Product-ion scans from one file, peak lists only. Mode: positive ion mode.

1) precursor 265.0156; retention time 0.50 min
{"peak_mz": [265.016], "ab": [100.0]}

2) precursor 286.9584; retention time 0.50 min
{"peak_mz": [286.959], "ab": [100.0]}

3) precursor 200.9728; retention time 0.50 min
{"peak_mz": [200.973], "ab": [100.0]}

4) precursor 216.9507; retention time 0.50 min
{"peak_mz": [216.951], "ab": [100.0]}

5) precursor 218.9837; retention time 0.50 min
{"peak_mz": [218.984], "ab": [100.0]}

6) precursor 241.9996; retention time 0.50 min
{"peak_mz": [242.000], "ab": [100.0]}

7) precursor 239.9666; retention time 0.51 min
{"peak_mz": [239.967], "ab": [100.0]}

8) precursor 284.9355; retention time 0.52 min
{"peak_mz": [284.935], "ab": [100.0]}

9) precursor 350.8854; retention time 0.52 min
{"peak_mz": [350.885], "ab": [100.0]}

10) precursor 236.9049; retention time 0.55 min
{"peak_mz": [236.905], "ab": [100.0]}

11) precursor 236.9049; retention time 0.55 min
{"peak_mz": [55.038,57.667,72.799,72.803,87.136,96.836,122.925], "ab": [13.7,11.1,30.2,19.2,13.0,57.8,100.0]}

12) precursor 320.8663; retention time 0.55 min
{"peak_mz": [320.866], "ab": [100.0]}

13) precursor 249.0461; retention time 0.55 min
{"peak_mz": [156.042,183.087,206.886,219.027,221.042,222.046,223.040], "ab": [5.6,4.8,3.9,11.8,100.0,6.8,6.8]}

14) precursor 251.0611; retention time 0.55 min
{"peak_mz": [251.061], "ab": [100.0]}

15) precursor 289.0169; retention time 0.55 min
{"peak_mz": [289.017], "ab": [100.0]}

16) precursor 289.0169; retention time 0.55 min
{"peak_mz": [59.024,72.949,72.952,164.849,223.067,289.017], "ab": [1.9,3.4,4.3,2.3,8.3,100.0]}

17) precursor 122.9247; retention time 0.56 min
{"peak_mz": [122.925], "ab": [100.0]}

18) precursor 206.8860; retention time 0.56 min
{"peak_mz": [206.886], "ab": [100.0]}

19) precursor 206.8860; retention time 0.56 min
{"peak_mz": [122.925], "ab": [100.0]}

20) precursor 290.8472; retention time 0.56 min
{"peak_mz": [290.847], "ab": [100.0]}

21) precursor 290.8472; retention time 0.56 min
{"peak_mz": [122.925,206.886], "ab": [100.0,10.8]}

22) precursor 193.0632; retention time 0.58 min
{"peak_mz": [193.063], "ab": [100.0]}

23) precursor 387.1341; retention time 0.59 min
{"peak_mz": [387.135], "ab": [100.0]}

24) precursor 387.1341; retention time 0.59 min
{"peak_mz": [101.009,119.019,127.024,139.024,143.019,145.035,157.035,161.030,163.045,175.046,205.056,223.066,241.077,265.077,279.093,340.988,387.135], "ab": [3.3,3.6,2.2,3.7,2.6,2.1,9.7,0.9,2.1,2.3,5.6,27.8,1.8,7.0,6.1,1.6,100.0]}

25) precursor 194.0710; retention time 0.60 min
{"peak_mz": [193.071,194.071], "ab": [14.9,100.0]}

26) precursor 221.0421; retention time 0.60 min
{"peak_mz": [221.042], "ab": [100.0]}

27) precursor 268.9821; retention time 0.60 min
{"peak_mz": [268.982], "ab": [100.0]}

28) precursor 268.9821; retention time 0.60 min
{"peak_mz": [56.958,86.909,107.076,122.023,126.089,136.940,162.956,226.186,229.220,250.970,268.982], "ab": [1.1,1.6,1.1,1.3,1.1,4.0,2.7,1.2,1.2,1.2,100.0]}

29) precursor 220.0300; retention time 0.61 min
{"peak_mz": [50.664,64.215,72.735,78.590,85.966,96.836,128.159,165.769,220.031], "ab": [20.0,21.6,68.2,23.2,24.1,100.0,22.3,22.4,42.4]}

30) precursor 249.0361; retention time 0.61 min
{"peak_mz": [249.036], "ab": [100.0]}
